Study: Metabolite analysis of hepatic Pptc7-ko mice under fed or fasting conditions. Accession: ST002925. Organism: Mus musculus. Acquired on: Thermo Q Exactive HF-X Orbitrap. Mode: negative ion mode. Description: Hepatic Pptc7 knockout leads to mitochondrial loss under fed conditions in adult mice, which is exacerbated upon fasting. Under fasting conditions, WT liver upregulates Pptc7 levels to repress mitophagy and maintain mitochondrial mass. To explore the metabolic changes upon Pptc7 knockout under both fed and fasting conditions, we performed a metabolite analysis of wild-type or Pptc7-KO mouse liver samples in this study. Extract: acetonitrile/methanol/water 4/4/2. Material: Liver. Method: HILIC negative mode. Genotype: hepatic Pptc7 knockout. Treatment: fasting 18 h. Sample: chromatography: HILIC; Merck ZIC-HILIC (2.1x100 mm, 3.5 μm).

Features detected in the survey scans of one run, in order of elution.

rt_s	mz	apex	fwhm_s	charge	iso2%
458	103.1080	1.2e6	4	-	-
458	199.1697	8.8e5	10	1	-
459	761.5813	1.1e6	10	1	-
459	294.0828	8.0e5	10	-	-
459	267.0459	1.7e6	8	-	-
459	524.2777	1.3e6	4	1	-
459	219.9778	1.1e6	12	-	-
460	245.0513	1.4e6	8	-	-
460	264.0044	8.8e5	6	-	-
460	500.2779	8.2e5	4	1	-
460	277.0049	7.0e5	11	-	-
461	73.0284	2.9e6	8	-	-
461	277.0562	1.6e6	10	1	-
461	199.0272	1.4e6	8	-	-
461	201.0169	1.2e6	7	-	-
461	289.0777	1.1e6	6	1	16
461	295.0667	1.0e6	11	-	-
461	311.0721	8.9e5	6	-	-
461	343.0317	8.6e5	9	-	-
461	387.0583	7.0e5	6	-	-
461	371.0806	6.5e5	7	1	-
461	415.1070	6.4e5	5	1	-
461	333.1037	5.9e5	5	1	-
461	283.0821	5.9e5	2	-	-
461	160.9978	5.8e5	9	-	-
462	261.0290	3.1e6	8	1	-
462	248.9729	1.7e6	198	-	-
462	305.0551	1.3e6	6	-	-
462	207.0868	8.8e5	6	-	-
462	349.0812	6.0e5	5	-	-
462	349.0487	5.6e5	8	-	-
463	303.2326	1.5e6	4	1	-
464	103.0576	1.9e6	10	-	-
464	90.0266	1.3e6	2	-	-
464	301.2169	9.9e5	3	1	-
465	181.0498	3.4e6	3	1	-
465	484.3641	3.1e6	3	1	-
465	227.1284	1.1e6	5	-	-
465	141.1235	1.0e6	4	-	-
465	476.2775	8.1e5	3	1	-
465	141.0456	6.5e5	24	-	-
465	215.0531	2.2e6	4	1	-
465	242.0778	1.5e6	5	-	-
465	167.9309	1.2e6	32	-	-
465	258.0745	6.0e5	4	-	-
465	437.2400	5.5e5	3	-	-
466	285.0936	2.3e6	4	1	-
466	111.0077	2.1e6	10	-	-
466	482.3483	2.1e6	3	1	-
466	277.2169	1.4e6	4	1	-
466	222.0977	7.1e5	5	-	-
466	164.0569	6.4e5	8	-	-
466	312.1297	6.2e5	4	-	-
467	116.0244	2.6e6	46	1	-
467	280.0671	2.4e6	8	1	-
467	148.9902	1.8e6	8	-	-
467	524.2780	1.8e6	3	1	-
467	140.9073	1.0e6	3	-	-
467	283.0779	8.3e5	13	-	-
467	155.8732	7.8e5	20	-	-
467	305.0123	6.2e5	14	-	-
467	89.0770	4.5e6	4	-	-
467	458.3486	2.4e6	2	1	-
467	871.6909	1.4e6	3	1	-
467	249.1856	1.0e6	3	-	-
467	456.3322	1.0e6	3	1	-
468	171.0143	1.3e6	10	1	-
468	500.2779	9.2e5	4	1	-
468	205.9624	9.0e5	10	-	-
468	251.2013	2.3e6	3	1	-
468	185.0115	1.4e6	8	-	-
468	298.9894	1.1e6	4	-	-
468	271.1548	7.4e5	5	-	-
469	87.0078	3.3e6	6	-	-
469	179.0553	3.0e6	4	1	-
469	261.0463	2.0e6	7	1	-
469	307.0345	1.5e6	5	-	-
469	186.0449	1.4e6	4	-	-
469	222.0108	1.2e6	4	-	-
469	187.0006	1.0e6	6	-	-
469	313.0514	9.6e5	5	-	-
469	82.0287	8.2e5	12	-	-
469	88.7731	6.1e5	6	-	-
469	99.9246	5.7e5	5	-	-
469	88.8173	1.2e6	3	-	-
469	89.2302	1.1e6	4	-	-
469	217.0112	1.0e6	4	-	-
469	89.2735	9.0e5	3	-	-
469	389.0374	5.6e5	6	-	-
470	225.1855	4.5e6	4	1	-
470	71.0127	2.5e6	10	-	-
470	291.0569	1.5e6	6	1	16
470	146.9818	8.0e5	7	-	-
470	626.3463	5.8e5	3	-	-
470	247.0132	4.0e6	7	1	-
470	243.9676	3.5e6	6	-	-
470	478.2936	2.0e6	3	1	-
470	277.0237	1.9e6	6	-	-
470	231.0355	1.8e6	10	1	-
470	162.9815	1.1e6	32	-	-
470	283.0409	8.4e5	5	-	-
470	430.3169	8.1e5	3	-	-
470	584.3568	7.7e5	5	1	-
470	373.0598	5.9e5	7	1	-
470	403.0703	5.8e5	5	-	-
471	223.1698	2.4e6	3	-	-
471	262.9893	1.8e6	10	-	-
471	146.8493	1.0e6	3	-	-
471	602.3462	1.0e6	4	-	-
471	297.2432	6.6e5	6	-	-
471	329.0163	5.9e5	9	-	-
472	476.2776	1.2e6	3	-	-
472	761.5815	4.1e6	3	1	13
472	580.3622	2.1e6	4	1	-
472	508.3404	1.5e6	4	1	-
472	687.5438	9.1e5	3	1	-
473	128.0343	1.6e6	56	-	-
474	578.3461	3.4e6	5	1	-
474	619.2888	1.8e6	3	1	-
474	504.3092	1.2e6	5	1	-
474	199.1697	3.1e6	3	1	-
474	114.0298	2.4e6	5	1	-
474	220.0318	1.9e6	5	-	-
474	97.0033	1.6e6	5	-	-
474	239.0393	1.2e6	6	-	-
474	197.1540	1.1e6	3	-	-
474	636.3489	5.9e5	5	1	-
475	158.9381	6.6e5	8	-	-
476	143.9904	2.4e6	9	-	-
476	116.0244	2.3e6	8	-	-
476	85.0032	1.5e6	8	-	-
476	305.0228	8.5e5	9	-	-
476	140.9860	7.2e5	7	-	-
477	88.9689	1.5e6	3	-	-
477	141.1229	1.2e6	3	-	-
477	146.8495	7.5e5	4	-	-
477	141.0474	6.1e5	8	-	-
477	140.9076	1.5e6	5	-	-
477	626.3461	9.7e5	3	1	-
478	223.0195	3.9e6	9	1	-
478	602.3463	2.5e6	3	1	-
478	313.9306	2.0e6	2	-	-
478	299.0058	1.8e6	10	-	-
478	286.9116	1.8e6	2	-	-
478	170.9960	1.3e6	4	-	-
478	232.9242	1.2e6	9	-	-
478	283.0282	1.1e6	8	1	-
478	130.9911	1.1e6	5	-	-
478	92.9268	1.0e6	2	-	-
478	288.9087	8.0e5	2	-	-
478	184.0094	6.1e5	10	-	-
478	528.3093	6.0e5	4	-	-
478	126.9040	6.0e5	10	-	-
478	235.9532	4.4e6	3	-	-
478	243.8989	4.1e6	3	-	-
478	144.8653	2.3e6	2	-	-
478	217.8776	2.2e6	2	-	-
478	216.8798	2.2e6	2	-	-
478	218.8760	1.5e6	2	-	-
478	245.8944	1.3e6	3	-	-
478	146.8624	1.2e6	2	-	-
478	187.8602	1.2e6	3	-	-
478	194.8527	1.1e6	2	-	-
478	170.8323	8.8e5	3	-	-
478	225.9260	7.9e5	3	-	-
478	265.1571	6.9e5	3	-	-
478	172.8296	5.5e5	3	-	-
479	167.8333	4.4e6	4	1	-
479	259.8159	4.4e6	2	-	-
479	189.8609	3.8e6	2	-	-
479	153.8676	3.7e6	4	-	-
479	191.8574	2.8e6	2	-	-
479	203.0225	1.7e6	10	-	-
479	193.8534	1.1e6	3	-	-
479	172.8418	8.5e5	2	-	-
479	253.8266	6.7e5	2	-	-
479	125.8992	6.7e5	11	-	-
479	232.8531	5.5e5	2	-	-
479	186.9239	4.5e6	3	-	-
479	580.3621	1.9e6	3	1	-
479	228.0087	1.4e6	5	-	-
479	201.8014	1.4e6	3	-	-
479	206.9741	1.2e6	3	-	-
479	83.0127	1.1e6	4	-	-
479	210.1491	1.0e6	2	-	-
479	174.8387	8.6e5	2	-	-
479	174.0763	8.3e5	3	-	-
479	213.9504	8.2e5	2	-	-
479	193.8148	7.1e5	3	-	-
479	226.7743	6.6e5	4	-	-
479	145.0018	6.6e5	7	-	-
479	506.3248	6.5e5	3	-	-
479	171.1382	6.0e5	4	-	-
480	164.8354	4.5e6	5	-	-
480	119.9459	4.2e6	13	-	-
480	159.9045	3.6e6	3	-	-
480	164.8385	3.1e6	4	-	-
480	135.8938	2.6e6	3	-	-
480	192.9579	2.2e6	9	-	-
480	619.2888	1.3e6	4	1	-
